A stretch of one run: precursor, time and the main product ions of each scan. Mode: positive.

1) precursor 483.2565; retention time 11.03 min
81.039 ... 32 | 100.007 ... 22 | 102.009 ... 34 | 112.921 ... 24 | 118.926 ... 43 | 123.056 ... 92 | 168.134 ... 25 | 195.095 ... 32 | 202.044 ... 22 | 235.078 ... 24 | 236.956 ... 21 | 250.974 ... 33 | 255.103 ... 39 | 262.033 ... 35 | 285.041 ... 23 | 295.079 ... 37 | 305.058 ... 26 | 309.105 ... 37 | 340.198 ... 25 | 344.814 ... 27 | 364.736 ... 33 | 377.283 ... 22 | 423.151 ... 100 | 429.678 ... 24 | 436.307 ... 26 | 437.155 ... 24 | 464.828 ... 27 | 465.213 ... 97

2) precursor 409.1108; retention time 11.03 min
97.119 ... 10 | 101.115 ... 18 | 123.041 ... 28 | 123.926 ... 13 | 132.877 ... 12 | 172.995 ... 9 | 181.026 ... 25 | 191.040 ... 9 | 193.196 ... 19 | 203.064 ... 14 | 205.195 ... 11 | 228.983 ... 71 | 230.760 ... 12 | 250.173 ... 11 | 270.968 ... 100 | 279.282 ... 13 | 293.010 ... 14 | 297.198 ... 11 | 307.281 ... 9 | 317.082 ... 10 | 322.958 ... 14 | 328.137 ... 12 | 345.106 ... 11 | 348.941 ... 23 | 349.255 ... 25 | 352.736 ... 9 | 390.899 ... 22 | 391.270 ... 17

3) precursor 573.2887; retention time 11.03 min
80.986 ... 8 | 84.081 ... 9 | 123.064 ... 64 | 132.985 ... 9 | 137.036 ... 18 | 181.044 ... 12 | 184.143 ... 13 | 197.044 ... 11 | 216.188 ... 15 | 237.246 ... 10 | 253.132 ... 13 | 285.175 ... 8 | 325.963 ... 9 | 330.956 ... 8 | 351.051 ... 8 | 372.422 ... 9 | 393.131 ... 8 | 399.329 ... 9 | 406.232 ... 15 | 407.138 ... 9 | 444.194 ... 10 | 477.744 ... 11 | 485.218 ... 9 | 501.966 ... 29 | 506.180 ... 12 | 527.269 ... 10 | 555.174 ... 9 | 573.289 ... 100

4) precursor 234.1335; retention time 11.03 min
44.915 ... 25 | 54.933 ... 8 | 56.948 ... 8 | 70.984 ... 13 | 83.037 ... 13 | 84.945 ... 6 | 89.061 ... 9 | 92.980 ... 12 | 99.021 ... 6 | 101.024 ... 11 | 107.060 ... 4 | 111.113 ... 43 | 116.920 ... 5 | 129.040 ... 13 | 147.029 ... 8 | 154.987 ... 76 | 173.016 ... 88 | 173.971 ... 4 | 178.026 ... 5 | 192.088 ... 5 | 199.051 ... 11 | 205.184 ... 3 | 206.020 ... 5 | 216.232 ... 6 | 216.749 ... 6 | 217.122 ... 76 | 219.015 ... 4 | 234.132 ... 100

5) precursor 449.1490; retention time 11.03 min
71.008 ... 2 | 81.015 ... 2 | 84.093 ... 3 | 91.039 ... 2 | 98.978 ... 19 | 102.068 ... 6 | 132.997 ... 11 | 134.034 ... 11 | 134.997 ... 3 | 142.117 ... 3 | 143.110 ... 2 | 149.026 ... 3 | 202.095 ... 9 | 209.002 ... 7 | 210.942 ... 8 | 216.089 ... 6 | 286.324 ... 4 | 299.208 ... 8 | 307.094 ... 2 | 320.859 ... 4 | 337.048 ... 33 | 338.030 ... 49 | 355.021 ... 10 | 393.082 ... 30 | 394.143 ... 100 | 394.660 ... 3 | 414.365 ... 5 | 415.045 ... 4

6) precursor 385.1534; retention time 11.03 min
72.999 ... 22 | 75.045 ... 13 | 91.045 ... 21 | 123.023 ... 14 | 149.026 ... 34 | 167.084 ... 36 | 169.132 ... 16 | 197.141 ... 10 | 221.042 ... 19 | 222.962 ... 22 | 224.992 ... 68 | 226.065 ... 22 | 227.030 ... 100 | 228.920 ... 12 | 239.062 ... 42 | 240.160 ... 11 | 241.049 ... 54 | 246.252 ... 10 | 255.101 ... 18 | 269.133 ... 11 | 295.010 ... 10 | 297.153 ... 33 | 298.003 ... 13 | 299.054 ... 20 | 301.070 ... 42 | 315.039 ... 10 | 331.044 ... 17 | 369.206 ... 21

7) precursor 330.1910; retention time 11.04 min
56.963 ... 22 | 66.880 ... 14 | 69.017 ... 10 | 74.054 ... 15 | 80.944 ... 30 | 85.019 ... 44 | 86.012 ... 15 | 91.093 ... 100 | 97.075 ... 9 | 99.025 ... 50 | 100.134 ... 9 | 109.035 ... 13 | 115.046 ... 52 | 123.108 ... 63 | 148.927 ... 56 | 157.954 ... 11 | 171.989 ... 8 | 188.991 ... 10 | 190.014 ... 17 | 202.191 ... 8 | 221.026 ... 9 | 222.983 ... 20 | 227.109 ... 11 | 241.096 ... 16 | 249.128 ... 8 | 277.043 ... 13 | 295.150 ... 16 | 312.135 ... 10

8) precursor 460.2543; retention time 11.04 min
85.033 ... 11 | 91.047 ... 13 | 100.107 ... 11 | 102.056 ... 29 | 123.081 ... 52 | 135.104 ... 14 | 149.079 ... 40 | 149.995 ... 18 | 167.018 ... 33 | 168.069 ... 21 | 202.093 ... 31 | 216.116 ... 100 | 221.016 ... 31 | 222.160 ... 22 | 225.109 ... 44 | 225.998 ... 67 | 227.148 ... 17 | 228.145 ... 12 | 239.058 ... 43 | 240.071 ... 43 | 242.208 ... 14 | 246.109 ... 75 | 296.101 ... 19 | 299.104 ... 45 | 300.055 ... 65 | 328.115 ... 12 | 360.235 ... 15 | 370.032 ... 23

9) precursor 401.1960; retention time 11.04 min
81.034 ... 5 | 83.083 ... 6 | 88.048 ... 7 | 89.046 ... 6 | 99.108 ... 6 | 102.100 ... 8 | 105.061 ... 61 | 111.080 ... 9 | 119.158 ... 100 | 121.040 ... 10 | 123.040 ... 31 | 125.102 ... 5 | 133.058 ... 5 | 179.004 ... 6 | 195.184 ... 5 | 197.081 ... 5 | 199.009 ... 5 | 211.166 ... 7 | 213.179 ... 6 | 235.055 ... 6 | 239.065 ... 5 | 270.935 ... 7 | 299.324 ... 5 | 329.172 ... 5 | 341.184 ... 10 | 343.077 ... 10 | 345.305 ... 9 | 383.187 ... 9

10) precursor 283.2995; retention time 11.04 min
54.915 ... 11 | 57.041 ... 1 | 88.007 ... 37 | 119.128 ... 2 | 142.016 ... 100

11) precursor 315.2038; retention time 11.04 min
54.987 ... 48 | 56.915 ... 39 | 68.923 ... 21 | 71.015 ... 38 | 80.975 ... 52 | 91.034 ... 86 | 92.006 ... 52 | 93.031 ... 27 | 97.002 ... 15 | 101.045 ... 16 | 102.050 ... 23 | 111.077 ... 24 | 121.060 ... 48 | 123.144 ... 31 | 133.072 ... 30 | 139.112 ... 100 | 149.039 ... 89 | 149.910 ... 24 | 151.040 ... 24 | 185.018 ... 26 | 187.089 ... 28 | 203.031 ... 82 | 225.006 ... 39 | 226.094 ... 64 | 227.058 ... 15 | 241.017 ... 13 | 254.931 ... 27 | 297.051 ... 14

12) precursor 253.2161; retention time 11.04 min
57.010 ... 57 | 59.001 ... 23 | 69.050 ... 19 | 81.077 ... 22 | 83.019 ... 31 | 85.097 ... 30 | 95.122 ... 37 | 97.075 ... 17 | 98.989 ... 100 | 107.113 ... 24 | 109.076 ... 38 | 111.083 ... 26 | 119.102 ... 21 | 121.105 ... 36 | 123.100 ... 36 | 133.038 ... 22 | 135.123 ... 18 | 137.040 ... 25 | 141.019 ... 73 | 150.996 ... 17 | 154.983 ... 20 | 159.176 ... 19 | 179.071 ... 100 | 193.030 ... 32 | 197.106 ... 99 | 207.072 ... 25 | 225.119 ... 19 | 235.150 ... 26

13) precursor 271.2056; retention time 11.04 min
54.932 ... 16 | 56.953 ... 83 | 69.003 ... 21 | 70.973 ... 18 | 81.101 ... 22 | 82.992 ... 13 | 84.992 ... 14 | 88.062 ... 28 | 95.034 ... 32 | 99.018 ... 16 | 101.077 ... 18 | 121.094 ... 20 | 123.024 ... 21 | 125.006 ... 16 | 130.053 ... 20 | 142.018 ... 37 | 145.125 ... 16 | 147.125 ... 20 | 155.044 ... 14 | 158.980 ... 100 | 161.054 ... 16 | 169.026 ... 33 | 197.084 ... 43 | 201.003 ... 14 | 215.101 ... 24 | 225.217 ... 20 | 229.079 ... 18 | 253.164 ... 37

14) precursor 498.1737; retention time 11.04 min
84.062 ... 2 | 104.096 ... 3 | 115.010 ... 3 | 123.139 ... 13 | 133.040 ... 4 | 184.056 ... 7 | 202.001 ... 7 | 260.145 ... 2 | 283.196 ... 2 | 284.244 ... 4 | 285.123 ... 3 | 285.683 ... 2 | 334.946 ... 5 | 347.234 ... 2 | 354.276 ... 2 | 378.866 ... 2 | 384.195 ... 2 | 403.313 ... 2 | 422.460 ... 2 | 423.277 ... 3 | 427.134 ... 2 | 450.676 ... 3 | 451.151 ... 14 | 452.175 ... 100 | 452.913 ... 5 | 463.161 ... 3 | 481.492 ... 2 | 485.226 ... 3

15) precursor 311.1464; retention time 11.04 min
56.962 ... 9 | 69.021 ... 6 | 71.091 ... 4 | 72.970 ... 18 | 80.994 ... 2 | 83.006 ... 4 | 91.024 ... 20 | 109.035 ... 3 | 111.063 ... 4 | 123.064 ... 7 | 133.010 ... 4 | 137.049 ... 3 | 146.898 ... 5 | 149.181 ... 3 | 162.997 ... 3 | 164.947 ... 3 | 206.975 ... 3 | 209.142 ... 4 | 221.112 ... 78 | 223.145 ... 4 | 224.947 ... 45 | 227.061 ... 6 | 237.042 ... 5 | 239.072 ... 100 | 251.079 ... 10 | 265.302 ... 3 | 283.123 ... 3 | 293.195 ... 5

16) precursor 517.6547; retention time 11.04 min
80.977 ... 49 | 84.097 ... 22 | 102.083 ... 100 | 103.055 ... 25 | 119.086 ... 20 | 184.086 ... 26 | 202.012 ... 88 | 215.974 ... 52 | 255.112 ... 22 | 284.347 ... 20 | 284.882 ... 78 | 285.308 ... 53 | 293.225 ... 30 | 293.794 ... 34 | 297.727 ... 28 | 298.327 ... 21 | 354.239 ... 24 | 361.380 ... 20 | 375.723 ... 23 | 379.039 ... 28 | 385.348 ... 37 | 385.710 ... 21 | 393.155 ... 21 | 431.324 ... 20 | 450.747 ... 96 | 464.213 ... 31 | 485.804 ... 23 | 486.234 ... 26

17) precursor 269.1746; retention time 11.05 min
54.955 ... 32 | 56.960 ... 14 | 68.988 ... 6 | 71.067 ... 5 | 79.060 ... 3 | 80.990 ... 5 | 83.021 ... 7 | 85.075 ... 5 | 93.096 ... 3 | 95.000 ... 5 | 97.073 ... 8 | 99.049 ... 100 | 107.030 ... 3 | 108.997 ... 7 | 111.122 ... 3 | 123.096 ... 7 | 125.099 ... 6 | 133.090 ... 2 | 135.053 ... 4 | 164.995 ... 6 | 167.086 ... 3 | 195.124 ... 5 | 208.965 ... 3 | 211.089 ... 3 | 212.847 ... 3 | 223.108 ... 2 | 240.987 ... 3 | 250.928 ... 3

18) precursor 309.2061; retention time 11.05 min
56.964 ... 22 | 59.003 ... 100 | 68.978 ... 5 | 82.997 ... 4 | 84.921 ... 7 | 95.008 ... 6 | 99.106 ... 5 | 109.093 ... 9 | 113.065 ... 4 | 117.043 ... 7 | 123.051 ... 43 | 127.013 ... 4 | 136.994 ... 7 | 142.968 ... 4 | 145.061 ... 6 | 146.998 ... 6 | 151.170 ... 5 | 160.942 ... 5 | 163.077 ... 5 | 165.022 ... 6 | 175.088 ... 4 | 211.156 ... 4 | 213.146 ... 6 | 248.985 ... 5 | 251.161 ... 5 | 263.033 ... 6 | 281.123 ... 4 | 291.083 ... 13

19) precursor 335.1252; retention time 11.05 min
57.035 ... 5 | 84.079 ... 4 | 85.051 ... 8 | 99.008 ... 7 | 104.978 ... 4 | 109.014 ... 4 | 120.982 ... 100 | 123.032 ... 12 | 133.087 ... 4 | 136.911 ... 4 | 148.976 ... 20 | 159.046 ... 4 | 166.973 ... 4 | 171.107 ... 6 | 173.058 ... 6 | 202.003 ... 10 | 202.921 ... 8 | 203.240 ... 8 | 205.073 ... 4 | 241.008 ... 78 | 247.049 ... 6 | 263.116 ... 5 | 275.107 ... 4 | 285.045 ... 7 | 289.308 ... 5 | 292.943 ... 4 | 299.332 ... 4 | 317.313 ... 13

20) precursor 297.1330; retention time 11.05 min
55.002 ... 3 | 56.956 ... 4 | 68.940 ... 8 | 81.042 ... 4 | 82.944 ... 3 | 84.077 ... 3 | 85.025 ... 3 | 86.956 ... 3 | 90.991 ... 4 | 95.093 ... 2 | 96.930 ... 2 | 99.046 ... 3 | 108.059 ... 2 | 109.067 ... 5 | 111.062 ... 2 | 123.064 ... 4 | 133.083 ... 64 | 133.997 ... 100 | 152.045 ... 3 | 165.036 ... 8 | 166.088 ... 7 | 167.143 ... 3 | 226.086 ... 4 | 226.826 ... 3 | 227.128 ... 5 | 227.947 ... 6 | 280.176 ... 7 | 284.046 ... 4

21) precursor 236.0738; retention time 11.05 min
55.892 ... 5 | 56.983 ... 47 | 57.934 ... 18 | 59.010 ... 3 | 77.040 ... 6 | 89.087 ... 3 | 95.061 ... 35 | 102.058 ... 4 | 103.972 ... 11 | 105.004 ... 6 | 106.965 ... 3 | 122.041 ... 3 | 123.104 ... 3 | 133.046 ... 4 | 134.085 ... 4 | 136.007 ... 4 | 140.980 ... 49 | 142.103 ... 3 | 147.010 ... 3 | 158.935 ... 5 | 162.007 ... 4 | 175.985 ... 5 | 177.970 ... 3 | 179.041 ... 13 | 180.030 ... 42 | 208.142 ... 3 | 218.012 ... 3 | 219.015 ... 100

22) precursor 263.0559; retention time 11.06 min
56.965 ... 4 | 69.014 ... 6 | 81.059 ... 8 | 82.965 ... 6 | 91.118 ... 6 | 95.028 ... 9 | 105.091 ... 5 | 121.042 ... 7 | 123.037 ... 10 | 133.091 ... 6 | 135.103 ... 5 | 137.175 ... 5 | 144.984 ... 9 | 149.098 ... 7 | 161.075 ... 7 | 162.833 ... 4 | 163.172 ... 13 | 164.085 ... 38 | 165.030 ... 29 | 175.203 ... 7 | 185.036 ... 8 | 187.005 ... 5 | 189.069 ... 5 | 207.119 ... 7 | 215.257 ... 4 | 217.057 ... 9 | 221.107 ... 100 | 245.016 ... 10

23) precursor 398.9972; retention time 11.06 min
54.902 ... 29 | 56.995 ... 63 | 70.998 ... 26 | 81.040 ... 45 | 83.051 ... 37 | 84.026 ... 16 | 84.989 ... 26 | 98.979 ... 24 | 101.081 ... 51 | 111.036 ... 41 | 123.094 ... 86 | 129.003 ... 19 | 143.009 ... 69 | 144.968 ... 30 | 165.101 ... 13 | 184.045 ... 22 | 193.109 ... 29 | 199.082 ... 100 | 202.125 ... 70 | 213.171 ... 11 | 215.103 ... 16 | 216.006 ... 31 | 234.097 ... 12 | 284.136 ... 21 | 284.793 ... 39 | 299.164 ... 31 | 311.020 ... 12 | 324.204 ... 15

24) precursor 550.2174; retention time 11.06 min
149.074 ... 49 | 167.007 ... 23 | 202.131 ... 25 | 221.101 ... 56 | 222.079 ... 75 | 223.076 ... 98 | 224.027 ... 23 | 225.034 ... 100 | 226.055 ... 48 | 226.966 ... 44 | 227.980 ... 29 | 239.141 ... 70 | 240.073 ... 95 | 241.179 ... 88 | 242.142 ... 33 | 296.073 ... 29 | 298.049 ... 57 | 298.938 ... 43 | 300.089 ... 62 | 300.891 ... 28 | 301.256 ... 23 | 302.249 ... 45 | 355.097 ... 24 | 370.126 ... 43 | 370.969 ... 37 | 371.358 ... 35 | 372.063 ... 85 | 493.227 ... 23

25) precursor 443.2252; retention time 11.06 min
59.015 ... 5 | 69.022 ... 4 | 73.049 ... 12 | 90.986 ... 13 | 98.904 ... 5 | 102.105 ... 6 | 123.055 ... 15 | 133.041 ... 24 | 135.007 ... 5 | 137.025 ... 5 | 149.025 ... 26 | 156.162 ... 5 | 167.028 ... 20 | 176.923 ... 4 | 202.176 ... 4 | 220.880 ... 34 | 221.185 ... 41 | 222.998 ... 5 | 237.080 ... 5 | 239.075 ... 100 | 281.276 ... 4 | 283.131 ... 6 | 284.853 ... 11 | 298.854 ... 13 | 299.238 ... 18 | 342.904 ... 4 | 354.812 ... 7 | 355.151 ... 7

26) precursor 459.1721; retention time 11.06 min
73.055 ... 23 | 83.946 ... 16 | 91.014 ... 25 | 101.993 ... 17 | 123.087 ... 73 | 132.968 ... 17 | 135.068 ... 34 | 148.915 ... 31 | 149.977 ... 29 | 159.089 ... 20 | 166.968 ... 40 | 167.907 ... 33 | 202.036 ... 17 | 216.137 ... 76 | 221.083 ... 36 | 222.046 ... 42 | 224.990 ... 62 | 225.924 ... 50 | 227.110 ... 17 | 239.087 ... 26 | 240.025 ... 48 | 246.131 ... 100 | 295.082 ... 17 | 296.213 ... 17 | 299.078 ... 16 | 300.028 ... 37 | 360.197 ... 23 | 369.133 ... 24

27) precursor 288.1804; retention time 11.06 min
57.038 ... 23 | 68.965 ... 9 | 73.977 ... 16 | 82.965 ... 7 | 83.991 ... 6 | 86.033 ... 9 | 94.980 ... 7 | 107.086 ... 8 | 111.022 ... 7 | 112.069 ... 7 | 113.086 ... 6 | 119.014 ... 7 | 123.082 ... 9 | 137.082 ... 7 | 153.151 ... 10 | 158.960 ... 86 | 169.094 ... 13 | 197.003 ... 10 | 202.018 ... 16 | 203.082 ... 19 | 215.080 ... 100 | 217.088 ... 6 | 228.060 ... 9 | 230.031 ... 6 | 235.109 ... 9 | 253.178 ... 6 | 270.233 ... 11 | 271.130 ... 15

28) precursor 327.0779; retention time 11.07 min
56.943 ... 12 | 73.042 ... 9 | 81.000 ... 14 | 84.005 ... 9 | 84.983 ... 44 | 91.042 ... 15 | 95.918 ... 7 | 99.041 ... 54 | 109.989 ... 7 | 115.115 ... 7 | 123.093 ... 33 | 143.133 ... 11 | 143.942 ... 7 | 145.082 ... 10 | 154.146 ... 7 | 158.986 ... 7 | 174.869 ... 8 | 196.154 ... 9 | 202.144 ... 26 | 216.027 ... 8 | 220.992 ... 87 | 224.987 ... 37 | 227.081 ... 7 | 234.092 ... 9 | 238.050 ... 8 | 239.030 ... 100 | 252.034 ... 7 | 269.063 ... 11

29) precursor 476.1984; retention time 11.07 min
102.020 ... 30 | 123.008 ... 69 | 148.976 ... 28 | 149.978 ... 40 | 216.198 ... 31 | 221.159 ... 43 | 222.153 ... 27 | 223.114 ... 51 | 225.854 ... 36 | 226.211 ... 43 | 227.102 ... 100 | 228.180 ... 61 | 228.872 ... 28 | 239.068 ... 37 | 240.015 ... 42 | 241.048 ... 50 | 242.161 ... 51 | 296.988 ... 27 | 298.137 ... 39 | 300.028 ... 85 | 301.048 ... 78 | 302.004 ... 66 | 314.093 ... 34 | 325.822 ... 26 | 334.652 ... 46 | 356.907 ... 40 | 370.843 ... 33 | 372.196 ... 84

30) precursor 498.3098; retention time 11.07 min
84.041 ... 5 | 102.093 ... 6 | 115.142 ... 2 | 123.023 ... 7 | 133.016 ... 4 | 183.828 ... 2 | 184.133 ... 5 | 202.044 ... 5 | 260.114 ... 5 | 283.011 ... 3 | 285.147 ... 4 | 298.339 ... 2 | 302.992 ... 4 | 313.103 ... 2 | 334.715 ... 3 | 335.152 ... 2 | 351.307 ... 3 | 357.003 ... 3 | 366.035 ... 2 | 376.750 ... 3 | 413.809 ... 2 | 422.106 ... 4 | 423.161 ... 8 | 445.264 ... 2 | 451.106 ... 13 | 451.486 ... 6 | 452.217 ... 100 | 480.310 ... 4

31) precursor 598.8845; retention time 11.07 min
84.115 ... 48 | 102.018 ... 26 | 153.108 ... 24 | 175.946 ... 27 | 184.056 ... 43 | 202.252 ... 27 | 216.014 ... 44 | 285.162 ... 33 | 303.162 ... 38 | 304.897 ... 34 | 319.045 ... 39 | 321.851 ... 45 | 334.949 ... 38 | 365.247 ... 35 | 368.087 ... 25 | 382.062 ... 51 | 382.887 ... 26 | 448.503 ... 50 | 468.307 ... 37 | 476.424 ... 26 | 476.798 ... 100 | 479.425 ... 24 | 485.187 ... 57 | 517.798 ... 70 | 526.369 ... 58 | 528.354 ... 30 | 548.803 ... 61 | 567.203 ... 38

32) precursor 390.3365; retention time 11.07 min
56.972 ... 10 | 71.073 ... 14 | 81.005 ... 2 | 84.059 ... 1 | 95.109 ... 1 | 123.142 ... 3 | 143.079 ... 3 | 145.019 ... 1 | 149.048 ... 100 | 167.040 ... 9 | 184.103 ... 2 | 202.113 ... 3 | 215.944 ... 4 | 234.074 ... 1 | 249.975 ... 1 | 284.808 ... 2 | 285.211 ... 2 | 290.209 ... 1 | 291.224 ... 4

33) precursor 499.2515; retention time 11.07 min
81.019 ... 9 | 123.023 ... 35 | 137.113 ... 6 | 184.063 ... 10 | 191.060 ... 11 | 195.072 ... 8 | 202.100 ... 19 | 208.942 ... 8 | 216.127 ... 37 | 235.164 ... 7 | 237.094 ... 15 | 253.028 ... 9 | 279.001 ... 7 | 284.286 ... 11 | 285.176 ... 23 | 285.730 ... 7 | 293.015 ... 7 | 298.185 ... 9 | 303.047 ... 7 | 311.182 ... 10 | 356.401 ... 8 | 367.122 ... 6 | 369.252 ... 7 | 421.130 ... 6 | 452.172 ... 20 | 453.133 ... 100 | 465.786 ... 7 | 481.183 ... 14

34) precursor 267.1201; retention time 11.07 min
56.946 ... 100 | 69.035 ... 36 | 71.021 ... 34 | 81.091 ... 46 | 83.031 ... 34 | 84.995 ... 40 | 93.052 ... 26 | 95.121 ... 67 | 97.089 ... 62 | 99.038 ... 78 | 107.142 ... 46 | 109.081 ... 74 | 121.049 ... 31 | 123.071 ... 56 | 125.032 ... 25 | 133.137 ... 61 | 135.061 ... 28 | 137.074 ... 30 | 148.999 ... 53 | 151.051 ... 48 | 171.102 ... 25 | 179.063 ... 30 | 209.091 ... 22 | 221.052 ... 30 | 225.131 ... 44 | 239.053 ... 29 | 244.000 ... 39 | 249.113 ... 67

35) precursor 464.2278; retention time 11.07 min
68.922 ... 12 | 73.061 ... 12 | 91.027 ... 15 | 102.108 ... 7 | 111.028 ... 7 | 119.080 ... 84 | 123.149 ... 12 | 129.001 ... 20 | 133.081 ... 84 | 134.041 ... 10 | 135.097 ... 18 | 147.010 ... 8 | 149.054 ... 29 | 151.009 ... 41 | 166.948 ... 38 | 171.011 ... 13 | 225.167 ... 6 | 265.112 ... 12 | 340.949 ... 9 | 344.971 ... 7 | 358.787 ... 14 | 359.107 ... 10 | 359.888 ... 10 | 360.298 ... 14 | 361.033 ... 100 | 429.117 ... 6 | 431.084 ... 40 | 447.157 ... 11

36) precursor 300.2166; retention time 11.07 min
56.956 ... 15 | 58.006 ... 6 | 67.004 ... 7 | 69.014 ... 7 | 71.020 ... 6 | 81.035 ... 18 | 85.034 ... 10 | 86.019 ... 100 | 95.008 ... 13 | 97.134 ... 8 | 102.115 ... 16 | 108.981 ... 6 | 111.000 ... 5 | 112.067 ... 13 | 115.028 ... 13 | 117.114 ... 6 | 123.128 ... 82 | 133.083 ... 8 | 143.089 ... 16 | 145.041 ... 5 | 158.991 ... 9 | 163.054 ... 8 | 164.933 ... 12 | 166.031 ... 7 | 202.183 ... 18 | 216.091 ... 23 | 250.055 ... 5 | 282.194 ... 96

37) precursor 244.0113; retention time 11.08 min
54.903 ... 64 | 57.001 ... 11 | 69.039 ... 7 | 73.035 ... 25 | 80.998 ... 11 | 83.024 ... 100 | 85.079 ... 21 | 86.941 ... 5 | 95.124 ... 5 | 100.124 ... 5 | 102.077 ... 16 | 102.947 ... 6 | 107.010 ... 8 | 111.908 ... 7 | 121.084 ... 7 | 123.157 ... 7 | 124.102 ... 7 | 135.161 ... 5 | 144.140 ... 11 | 153.038 ... 5 | 159.932 ... 19 | 163.101 ... 10 | 180.227 ... 23 | 188.043 ... 5 | 198.247 ... 7 | 209.163 ... 5 | 216.096 ... 12 | 226.130 ... 42

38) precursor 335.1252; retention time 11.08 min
80.882 ... 9 | 95.115 ... 16 | 97.097 ... 14 | 101.083 ... 11 | 105.043 ... 9 | 109.071 ... 9 | 114.961 ... 12 | 121.051 ... 100 | 122.010 ... 41 | 138.072 ... 13 | 141.179 ... 21 | 149.980 ... 12 | 155.024 ... 13 | 171.042 ... 11 | 191.198 ... 10 | 202.197 ... 24 | 203.886 ... 11 | 213.261 ... 9 | 227.119 ... 9 | 241.223 ... 9 | 242.054 ... 32 | 275.891 ... 14 | 283.121 ... 9 | 285.095 ... 10 | 290.214 ... 14 | 293.993 ... 9 | 300.977 ... 22 | 317.971 ... 8

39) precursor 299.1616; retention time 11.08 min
54.952 ... 2 | 56.949 ... 3 | 69.067 ... 4 | 71.026 ... 2 | 81.078 ... 3 | 83.054 ... 3 | 85.012 ... 2 | 97.073 ... 2 | 99.087 ... 2 | 111.096 ... 3 | 117.083 ... 9 | 120.982 ... 2 | 123.041 ... 3 | 133.007 ... 7 | 134.017 ... 3 | 135.025 ... 10 | 137.157 ... 2 | 141.095 ... 2 | 151.142 ... 2 | 162.992 ... 6 | 163.970 ... 6 | 165.043 ... 22 | 167.084 ... 3 | 194.959 ... 3 | 229.071 ... 3 | 253.102 ... 2 | 281.129 ... 100 | 283.008 ... 4

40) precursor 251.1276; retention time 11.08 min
56.942 ... 13 | 58.906 ... 100 | 69.050 ... 2 | 81.042 ... 5 | 92.970 ... 2 | 95.092 ... 9 | 96.996 ... 2 | 98.929 ... 25 | 105.050 ... 5 | 107.091 ... 5 | 109.140 ... 5 | 120.038 ... 7 | 121.051 ... 4 | 123.044 ... 3 | 135.060 ... 3 | 137.069 ... 4 | 147.153 ... 2 | 148.962 ... 32 | 152.916 ... 5 | 163.044 ... 3 | 175.122 ... 5 | 177.076 ... 2 | 190.943 ... 3 | 195.154 ... 5 | 205.144 ... 4 | 215.197 ... 3 | 223.024 ... 3 | 233.091 ... 15

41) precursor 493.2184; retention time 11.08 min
68.983 ... 17 | 83.017 ... 7 | 98.988 ... 8 | 111.071 ... 19 | 119.067 ... 100 | 119.956 ... 15 | 123.107 ... 10 | 129.012 ... 18 | 133.104 ... 16 | 135.016 ... 40 | 147.102 ... 24 | 150.145 ... 8 | 167.038 ... 8 | 203.098 ... 8 | 251.149 ... 8 | 265.995 ... 9 | 267.132 ... 10 | 277.969 ... 8 | 279.182 ... 18 | 311.015 ... 9 | 341.972 ... 9 | 362.962 ... 8 | 391.381 ... 8 | 393.045 ... 9 | 419.289 ... 8 | 430.152 ... 11 | 433.245 ... 10 | 475.214 ... 21

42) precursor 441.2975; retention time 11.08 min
80.989 ... 6 | 99.037 ... 100 | 102.073 ... 8 | 105.066 ... 5 | 119.007 ... 11 | 121.117 ... 7 | 123.105 ... 27 | 133.028 ... 9 | 140.061 ... 6 | 143.043 ... 7 | 153.096 ... 6 | 171.118 ... 7 | 181.042 ... 8 | 184.221 ... 14 | 193.073 ... 7 | 197.047 ... 8 | 198.941 ... 5 | 202.135 ... 8 | 207.172 ... 5 | 216.122 ... 6 | 315.187 ... 9 | 324.238 ... 6 | 347.171 ... 5 | 352.096 ... 43 | 379.854 ... 6 | 383.348 ... 5 | 395.246 ... 6 | 423.133 ... 9

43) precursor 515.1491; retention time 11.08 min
100.053 ... 54 | 101.091 ... 21 | 119.079 ... 18 | 121.037 ... 100 | 122.991 ... 46 | 133.105 ... 14 | 135.062 ... 14 | 137.072 ... 36 | 177.060 ... 16 | 194.910 ... 13 | 225.027 ... 38 | 235.245 ... 17 | 237.049 ... 21 | 251.026 ... 14 | 252.841 ... 18 | 283.020 ... 15 | 317.089 ... 41 | 324.855 ... 19 | 385.266 ... 21 | 395.271 ... 15 | 401.371 ... 20 | 420.842 ... 17 | 421.201 ... 76 | 444.198 ... 15 | 452.522 ... 14 | 469.244 ... 41 | 472.664 ... 13 | 497.184 ... 33

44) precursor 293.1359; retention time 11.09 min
56.956 ... 20 | 58.990 ... 31 | 81.073 ... 18 | 83.091 ... 8 | 95.024 ... 12 | 101.112 ... 100 | 102.015 ... 31 | 109.032 ... 12 | 119.057 ... 8 | 123.111 ... 49 | 133.118 ... 8 | 143.088 ... 12 | 145.129 ... 17 | 148.974 ... 30 | 165.071 ... 8 | 176.991 ... 15 | 180.984 ... 14 | 191.104 ... 9 | 193.107 ... 14 | 201.118 ... 12 | 202.162 ... 43 | 209.209 ... 8 | 219.110 ... 16 | 233.090 ... 15 | 235.094 ... 11 | 237.240 ... 8 | 251.136 ... 11 | 275.131 ... 14

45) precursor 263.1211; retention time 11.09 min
57.036 ... 4 | 69.032 ... 5 | 71.044 ... 4 | 81.083 ... 7 | 107.100 ... 5 | 109.078 ... 4 | 119.108 ... 4 | 123.115 ... 7 | 133.053 ... 6 | 135.164 ... 4 | 136.984 ... 4 | 149.123 ... 7 | 161.045 ... 3 | 162.933 ... 21 | 164.034 ... 37 | 165.097 ... 30 | 171.147 ... 3 | 175.150 ... 4 | 202.961 ... 6 | 205.165 ... 3 | 207.110 ... 10 | 217.145 ... 6 | 219.071 ... 4 | 221.097 ... 100 | 227.191 ... 5 | 230.920 ... 4 | 235.090 ... 3 | 245.032 ... 13

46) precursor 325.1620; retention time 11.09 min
56.973 ... 90 | 70.966 ... 46 | 80.989 ... 54 | 83.033 ... 64 | 84.960 ... 79 | 98.981 ... 59 | 107.021 ... 40 | 109.139 ... 43 | 120.901 ... 47 | 123.165 ... 89 | 137.081 ... 43 | 155.015 ... 45 | 163.035 ... 49 | 181.031 ... 43 | 182.961 ... 65 | 203.165 ... 47 | 205.094 ... 48 | 207.001 ... 44 | 211.151 ... 44 | 223.233 ... 50 | 265.039 ... 41 | 267.063 ... 54 | 269.106 ... 52 | 279.218 ... 60 | 289.181 ... 100 | 297.076 ... 83 | 306.898 ... 44 | 307.222 ... 93

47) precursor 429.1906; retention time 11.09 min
69.026 ... 10 | 70.005 ... 3 | 72.987 ... 5 | 81.036 ... 6 | 83.080 ... 3 | 83.993 ... 3 | 84.942 ... 2 | 91.056 ... 4 | 99.044 ... 5 | 111.085 ... 4 | 119.136 ... 45 | 120.082 ... 26 | 123.063 ... 13 | 129.023 ... 6 | 133.018 ... 100 | 134.055 ... 57 | 143.074 ... 4 | 147.008 ... 2 | 149.039 ... 4 | 150.106 ... 2 | 176.126 ... 4 | 202.061 ... 5 | 216.079 ... 63 | 242.061 ... 3 | 266.252 ... 3 | 279.178 ... 2 | 358.996 ... 5 | 360.143 ... 12

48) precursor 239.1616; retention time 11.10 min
55.030 ... 10 | 56.943 ... 35 | 58.918 ... 12 | 68.992 ... 9 | 73.050 ... 23 | 80.911 ... 15 | 83.027 ... 12 | 89.052 ... 28 | 90.991 ... 52 | 95.028 ... 20 | 105.112 ... 44 | 109.063 ... 14 | 111.101 ... 9 | 119.014 ... 11 | 121.123 ... 9 | 133.113 ... 15 | 137.165 ... 12 | 148.960 ... 10 | 151.030 ... 11 | 163.073 ... 15 | 164.986 ... 17 | 169.017 ... 9 | 178.991 ... 15 | 193.002 ... 10 | 197.102 ... 9 | 207.079 ... 15 | 211.123 ... 10 | 221.074 ... 100

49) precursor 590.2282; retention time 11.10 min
87.981 ... 11 | 97.040 ... 1 | 101.050 ... 1 | 113.116 ... 1 | 114.150 ... 1 | 123.066 ... 3 | 138.980 ... 1 | 142.029 ... 100 | 159.016 ... 2 | 159.899 ... 2 | 184.119 ... 2 | 209.932 ... 1 | 235.099 ... 3 | 246.076 ... 2 | 284.843 ... 2 | 285.964 ... 2 | 286.987 ... 2 | 305.209 ... 2 | 393.106 ... 3 | 399.272 ... 2 | 408.010 ... 1 | 449.522 ... 3 | 450.184 ... 2 | 530.134 ... 3 | 531.944 ... 3 | 549.531 ... 2 | 572.095 ... 6 | 574.690 ... 3

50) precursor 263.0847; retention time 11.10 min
54.972 ... 4 | 57.022 ... 4 | 68.964 ... 4 | 78.988 ... 3 | 81.019 ... 7 | 85.033 ... 4 | 91.016 ... 4 | 107.093 ... 4 | 109.097 ... 5 | 119.046 ... 6 | 121.036 ... 4 | 125.118 ... 4 | 133.085 ... 6 | 135.084 ... 8 | 136.994 ... 6 | 147.156 ... 5 | 149.096 ... 7 | 161.116 ... 3 | 163.022 ... 22 | 163.944 ... 25 | 165.010 ... 23 | 181.103 ... 3 | 186.874 ... 3 | 203.203 ... 12 | 217.065 ... 8 | 219.172 ... 6 | 221.116 ... 100 | 245.094 ... 15

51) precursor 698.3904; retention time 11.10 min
73.003 ... 12 | 91.029 ... 4 | 119.097 ... 18 | 123.133 ... 9 | 133.140 ... 4 | 148.926 ... 33 | 166.966 ... 28 | 184.064 ... 11 | 221.131 ... 80 | 225.017 ... 92 | 226.996 ... 22 | 239.039 ... 100 | 281.004 ... 13 | 284.991 ... 5 | 295.109 ... 62 | 299.070 ... 78 | 312.993 ... 11 | 313.311 ... 9 | 330.116 ... 4 | 355.100 ... 13 | 359.004 ... 4 | 369.096 ... 60 | 423.966 ... 7 | 493.290 ... 4 | 498.262 ... 21 | 558.089 ... 7 | 564.403 ... 7 | 598.356 ... 29

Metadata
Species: Homo sapiens
Acquired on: Orbitrap Eclipse
This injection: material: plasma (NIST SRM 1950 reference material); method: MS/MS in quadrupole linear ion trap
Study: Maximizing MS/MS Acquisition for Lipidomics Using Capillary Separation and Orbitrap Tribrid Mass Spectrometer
